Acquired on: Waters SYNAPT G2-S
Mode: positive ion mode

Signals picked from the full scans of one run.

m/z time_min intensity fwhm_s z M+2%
182.187 5.74 8.9e1 9 - -
200.142 5.76 4.3e2 13 - -
215.086 5.76 3.3e2 5 - -
118.081 5.76 2.2e2 9 - -
197.125 5.77 2.2e2 11 - -
142.958 5.77 1.6e2 6 - -
208.942 5.78 1.6e2 7 - -
156.956 5.78 1.2e2 6 - -
302.082 5.78 9.4e1 2 - -
161.090 5.79 1.6e2 2 - -
100.926 5.79 1.5e2 3 - -
275.049 5.80 2.9e2 5 - -
172.971 5.80 1.4e2 8 - -
117.928 5.80 1.3e2 5 - -
144.075 5.80 4.1e2 3 - -
130.961 5.80 3.4e2 11 - -
413.279 5.80 2.7e2 8 - -
312.332 5.80 2.1e2 5 - -
218.926 5.80 1.6e2 3 - -
281.101 5.80 1.5e2 8 - -
214.141 5.80 1.5e2 2 - -
109.963 5.80 1.1e2 11 - -
280.873 5.80 9.6e1 3 - -
284.238 5.81 1.4e2 5 - -
126.981 5.81 8.5e1 13 - -
191.939 5.82 2.0e2 5 - -
149.018 5.82 1.7e2 6 - -
133.081 5.82 1.6e2 6 - -
140.962 5.82 1.5e2 7 - -
158.955 5.82 1.2e2 4 - -
140.956 5.83 2.2e2 2 - -
413.275 5.83 1.9e2 7 - -
138.955 5.83 1.8e2 4 - -
187.122 5.83 1.5e2 10 - -
222.125 5.83 1.1e2 5 - -
357.848 5.83 8.7e1 5 - -
184.988 5.84 1.4e2 4 - -
181.104 5.84 1.4e2 14 - -
312.327 5.84 1.3e2 5 - -
131.998 5.84 1.2e2 4 - -
258.886 5.84 1.2e2 5 - -
158.091 5.85 4.5e2 6 - -
181.929 5.85 2.9e2 3 - -
103.950 5.85 2.0e2 3 - -
328.234 5.85 1.7e2 6 - -
321.125 5.85 1.4e2 3 - -
177.108 5.85 1.0e2 4 - -
158.093 5.86 3.8e2 4 - -
317.052 5.86 1.6e2 2 - -
181.982 5.86 1.2e2 8 - -
283.176 5.86 4.3e2 5 - -
301.080 5.86 3.6e2 5 - -
130.001 5.86 3.0e2 2 - -
219.055 5.86 2.3e2 3 - -
92.959 5.86 1.4e2 3 - -
89.053 5.86 1.3e2 4 - -
123.039 5.86 1.0e2 3 - -
98.963 5.87 1.4e2 4 - -
222.957 5.87 1.3e2 9 - -
155.150 5.87 1.2e2 4 - -
367.268 5.87 1.0e2 5 - -
170.973 5.87 3.0e2 5 - -
236.937 5.87 1.9e2 7 - -
321.134 5.87 1.9e2 6 - -
261.134 5.87 1.7e2 3 - -
131.943 5.87 1.5e2 4 - -
112.961 5.87 1.1e2 3 - -
125.980 5.88 3.0e2 5 - -
192.936 5.88 1.5e2 6 - -
116.970 5.89 3.0e2 3 - -
114.964 5.89 2.1e2 2 - -
166.954 5.89 2.0e2 4 - -
179.060 5.89 1.9e2 2 - -
131.925 5.89 1.8e2 6 - -
167.101 5.89 1.8e2 2 - -
97.955 5.89 1.1e2 7 - -
192.158 5.90 2.5e2 6 - -
301.076 5.90 4.0e2 11 - -
200.142 5.90 3.4e2 5 - -
192.946 5.90 3.0e2 7 - -
225.108 5.90 2.7e2 6 - -
259.115 5.90 1.6e2 3 - -
199.178 5.90 1.4e2 8 - -
309.942 5.90 1.1e2 3 - -
151.915 5.90 1.1e2 6 - -
137.958 5.91 3.2e2 5 - -
307.863 5.91 1.4e2 3 - -
195.119 5.91 1.2e2 8 - -
215.122 5.91 1.8e2 6 - -
100.950 5.92 2.9e2 5 - -
413.271 5.92 1.7e2 7 - -
136.926 5.92 1.6e2 6 - -
97.985 5.92 1.2e2 9 - -
317.053 5.95 1.6e2 3 - -
122.054 5.95 1.2e2 8 - -
201.884 5.96 1.9e2 12 - -
222.126 5.96 1.4e2 5 - -
218.926 5.96 1.2e2 7 - -
134.936 5.97 1.9e2 4 - -
140.956 5.97 1.4e2 6 - -
167.915 5.97 9.4e1 5 - -
86.011 5.97 8.7e1 6 - -
104.002 5.98 4.0e2 3 - -
236.935 5.98 1.9e2 8 - -
192.941 5.98 1.6e2 3 - -
214.137 5.98 1.4e2 9 - -
114.085 5.99 3.9e2 3 - -
156.037 5.99 3.8e2 6 - -
111.962 5.99 3.1e2 4 - -
229.103 5.99 3.0e2 3 - -
201.105 5.99 1.9e2 5 - -
116.973 5.99 1.5e2 4 - -
95.967 5.99 1.4e2 5 - -
414.277 5.99 1.1e2 4 - -
117.928 5.99 1.0e2 3 - -
170.092 5.99 1.2e2 12 - -
161.090 6.00 1.5e2 4 - -
172.128 6.00 1.5e2 10 - -
136.916 6.01 1.0e2 10 - -
140.063 6.02 1.9e2 5 - -
209.925 6.02 1.9e2 4 - -
138.984 6.02 1.5e2 7 - -
208.940 6.02 1.5e2 20 - -
94.954 6.02 1.0e2 3 - -
284.239 6.02 1.8e2 9 - -
216.096 6.02 8.8e1 7 - -
94.959 6.04 2.3e2 12 - -
183.108 6.05 3.7e2 3 - -
112.950 6.05 3.2e2 3 - -
171.145 6.05 3.1e2 3 - -
174.144 6.05 2.0e2 3 - -
145.029 6.05 1.0e2 3 - -
209.979 6.05 9.2e1 4 - -
190.930 6.05 3.3e2 4 - -
126.966 6.05 3.3e2 5 - -
261.130 6.05 2.5e2 12 - -
130.002 6.05 1.3e2 6 - -
247.891 6.05 1.2e2 8 - -
114.965 6.06 2.9e2 2 - -
140.998 6.06 1.5e2 4 - -
111.962 6.06 1.5e2 5 - -
131.945 6.06 1.5e2 5 - -
103.949 6.06 1.4e2 7 - -
281.101 6.07 1.7e2 4 - -
179.986 6.07 9.9e1 7 - -
309.941 6.07 9.3e1 4 - -
177.945 6.08 1.5e2 8 - -
282.904 6.08 1.4e2 5 - -
209.925 6.08 2.3e2 3 - -
222.957 6.08 2.2e2 6 - -
140.989 6.08 1.6e2 3 - -
126.982 6.08 1.3e2 5 - -
93.967 6.08 8.5e1 6 - -
99.963 6.09 1.9e2 1 - -
204.112 6.09 1.7e2 4 - -
184.988 6.09 1.6e2 6 - -
191.937 6.10 3.9e2 2 - -
138.959 6.10 2.1e2 2 - -
158.959 6.10 1.7e2 4 - -
152.974 6.10 1.2e2 8 - -
130.960 6.10 3.7e2 11 - -
268.911 6.10 3.1e2 6 - -
151.916 6.10 2.1e2 2 - -
136.106 6.10 1.5e2 3 - -
173.045 6.10 1.2e2 6 - -
138.966 6.10 1.0e2 7 - -
157.997 6.10 1.0e2 8 - -
194.114 6.11 3.4e2 6 - -
114.960 6.11 2.6e2 4 - -
192.945 6.12 3.2e2 3 - -
214.139 6.12 2.2e2 13 - -
219.055 6.12 1.7e2 3 - -
127.973 6.12 1.6e2 7 - -
229.140 6.12 1.6e2 4 - -
131.945 6.12 1.1e2 5 - -
174.124 6.12 9.3e1 10 - -
90.970 6.12 8.6e1 5 - -
115.957 6.12 2.3e2 4 - -
166.954 6.12 1.7e2 5 - -
174.144 6.12 1.7e2 5 - -
211.091 6.12 1.6e2 6 - -
92.960 6.12 1.4e2 8 - -
150.124 6.12 1.2e2 6 - -
284.240 6.13 2.6e2 6 - -
195.084 6.13 1.1e2 6 - -
284.293 6.13 1.0e2 4 - -
124.951 6.16 2.1e2 13 - -
95.963 6.16 1.3e2 6 - -
145.029 6.17 1.6e2 5 - -
105.027 6.17 9.7e1 5 - -
182.956 6.17 4.2e2 4 - -
142.961 6.17 3.0e2 4 - -
181.929 6.17 2.2e2 13 - -
133.081 6.17 1.5e2 4 - -
197.124 6.17 1.4e2 4 - -
118.081 6.17 1.4e2 8 - -
279.869 6.17 1.3e2 5 - -
112.950 6.18 4.0e2 4 - -
156.039 6.18 3.8e2 2 - -
365.164 6.18 3.0e2 3 - -
